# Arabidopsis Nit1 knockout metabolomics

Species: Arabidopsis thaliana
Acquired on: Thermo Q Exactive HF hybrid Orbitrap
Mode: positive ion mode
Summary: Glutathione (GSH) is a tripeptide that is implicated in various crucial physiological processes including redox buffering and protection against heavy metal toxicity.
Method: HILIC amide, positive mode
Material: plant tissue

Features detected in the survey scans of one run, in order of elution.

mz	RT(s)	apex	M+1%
85.0286	569	1.3e6	-
307.1616	569	1.3e6	-
127.0392	569	1.1e6	-
260.0537	569	1.1e6	-
355.1554	569	8.3e6	14
351.2133	569	3.3e6	11
244.0933	569	2.6e6	-
203.1508	569	1.3e6	-
246.1816	569	1.2e6	-
221.1500	569	1.0e6	-
275.0531	569	1.3e6	-
129.1024	570	4.6e6	-
276.1195	570	3.3e6	-
148.1103	570	2.0e6	-
85.0843	570	1.1e6	-
304.2235	570	3.4e6	21
284.0804	570	1.0e6	-
293.2340	571	1.2e6	-
786.1646	571	1.1e6	-
411.2720	572	8.7e6	23
132.1327	572	1.8e6	-
129.0660	572	1.5e6	-
177.9864	572	1.2e6	-
100.0758	572	6.7e6	-
318.2026	572	1.1e6	-
203.1028	572	3.6e6	-
189.1350	572	1.4e6	-
134.0944	573	3.4e6	-
97.0762	573	2.2e6	-
265.1872	573	1.4e6	-
273.1196	574	3.4e6	-
409.2295	574	2.7e6	-
106.0500	574	1.5e6	-
98.0602	574	1.5e6	-
260.0534	574	4.5e6	-
175.1118	575	2.3e6	-
278.0639	575	1.3e6	-
264.1922	575	2.2e6	-
411.2720	576	6.4e6	19
88.0758	576	5.8e6	-
295.1876	576	2.7e6	14
204.1346	576	7.8e6	9
70.0653	576	6.5e6	-
219.0055	576	1.2e6	-
146.1654	577	7.3e6	-
88.0759	577	5.7e6	-
424.1026	577	4.0e6	22
262.1037	577	2.7e6	-
73.2939	577	2.2e6	-
73.2952	577	1.4e6	-
237.0160	577	1.3e6	-
100.0758	578	7.4e6	-
393.2350	579	2.5e6	18
117.0741	579	2.3e6	-
264.1082	579	2.1e6	6
175.1437	579	1.6e6	-
146.0814	579	1.6e6	-
437.2247	579	1.4e6	17
246.0975	579	1.3e6	-
409.2297	579	1.3e6	11
277.1512	579	1.1e6	-
120.0657	579	1.0e6	-
286.1401	580	3.2e6	14
235.1292	580	2.9e6	11
343.1239	580	2.5e6	-
175.1107	580	1.8e6	-
321.1408	580	1.0e6	-
123.0554	580	1.9e6	15
119.0817	581	2.2e6	-
123.0555	581	4.4e6	7
332.5622	581	3.8e6	24
118.0864	581	3.1e6	-
136.0620	581	1.1e6	-
421.1215	582	4.8e6	17
248.0881	582	2.4e6	-
265.1398	582	1.3e6	-
118.0653	582	1.8e6	-
323.1565	582	1.6e6	8
471.1827	582	2.0e6	20
74.0965	582	1.7e6	-
88.0759	583	5.4e6	-
264.1922	583	1.0e6	-
102.0553	583	6.0e6	-
100.0758	584	7.0e6	-
98.9843	584	6.4e6	-
207.0056	584	4.1e6	7
521.0674	584	3.4e6	16
455.1512	584	1.6e6	21
277.1398	584	5.7e6	11
502.1167	584	4.9e6	19
248.1244	584	2.6e6	8
200.0321	584	2.5e6	-
332.1456	584	1.4e6	-
109.0286	584	1.4e6	-
306.6542	584	1.3e6	-
273.1434	584	1.1e6	25
293.1170	585	2.9e6	13
309.1296	585	5.4e6	12
374.1299	585	4.3e6	15
84.0445	585	3.1e6	-
258.1104	585	2.7e6	-
147.0669	585	2.0e6	-
231.0981	585	1.4e6	-
88.0758	585	6.0e6	7
595.1042	585	1.3e6	26
100.0759	586	6.1e6	-
612.1282	586	1.2e6	26
285.1197	586	1.5e6	14
251.1604	587	2.8e6	10
276.1558	587	1.2e6	15
265.1397	588	6.7e6	-
116.0708	588	4.7e6	-
131.1293	588	3.3e6	-
301.2238	588	3.0e6	14
74.0965	588	1.8e6	4
177.0872	588	1.8e6	6
309.1660	588	1.6e6	13
302.1173	588	1.6e6	-
601.2095	588	1.1e6	23
314.1351	588	1.1e6	-
279.1554	588	1.1e6	-
204.1345	588	1.0e6	-
118.0864	588	3.2e6	-
61.0400	588	1.9e6	-
90.0551	588	1.6e6	-
305.1348	588	1.6e6	-
112.0871	588	1.2e6	-
88.0758	589	5.8e6	-
662.2147	589	2.2e6	26
223.0750	589	1.3e6	-
198.0892	589	1.1e6	-
405.1623	589	1.0e6	-
102.0551	589	3.9e6	-
207.0979	590	2.9e6	8
144.0657	590	2.8e6	-
187.0004	590	3.9e6	5
248.0220	590	1.1e6	-
262.1402	591	5.9e6	11
133.0279	591	4.9e6	-
168.0657	591	3.5e6	10
133.0609	591	1.7e6	-
126.0551	591	1.7e6	4
608.0897	591	1.4e6	20
98.0602	591	1.1e6	-
290.1463	591	3.7e6	13
96.0445	591	1.5e6	-
134.0450	593	1.2e6	-
147.0766	594	8.8e6	-
289.0493	594	2.0e6	-
298.1878	594	1.9e6	12
148.0597	594	1.9e6	-
359.0855	594	1.8e6	10
240.0717	594	1.4e6	-
339.1403	594	1.2e6	-
469.2146	594	1.4e6	16
180.0881	594	1.4e6	-
265.0922	594	1.2e6	5
349.1359	594	1.0e6	-
323.1090	595	2.8e6	12
486.1458	596	1.7e6	20
293.7000	596	1.4e6	34
309.1660	597	2.2e6	16
390.0802	597	1.3e6	14
295.1505	597	9.1e6	12
100.0758	597	7.5e6	-
84.0446	597	3.2e6	6
118.0653	597	1.8e6	-
88.0759	598	5.9e6	-
74.0966	598	1.6e6	-
455.1513	598	1.3e6	19
118.0864	598	3.3e6	-
428.0374	598	2.7e6	11
444.1354	598	1.6e6	19
536.1830	598	1.1e6	21
205.0823	599	2.8e6	-
513.2048	599	2.3e6	24
261.0374	599	2.3e6	8
235.0928	599	1.4e6	-
128.0708	599	1.0e6	-
375.0805	599	2.5e6	-
471.1464	600	6.4e6	20
177.0872	600	2.3e6	-
76.0357	600	2.0e6	-
326.1270	600	1.5e6	10
76.0361	600	6.3e6	-
268.6107	600	2.0e6	-
318.1300	600	1.6e6	18
185.0922	600	1.5e6	-
196.0642	600	1.3e6	-
100.0758	601	6.7e6	-
146.1652	601	5.2e6	-
246.6157	601	1.7e6	25
424.0874	601	1.7e6	-
370.7018	601	1.6e6	38
480.8995	601	1.5e6	51
499.2252	601	1.1e6	-
326.1199	601	7.3e6	19
455.2353	601	1.9e6	16
218.1866	601	1.9e6	-
112.1121	602	3.2e6	-
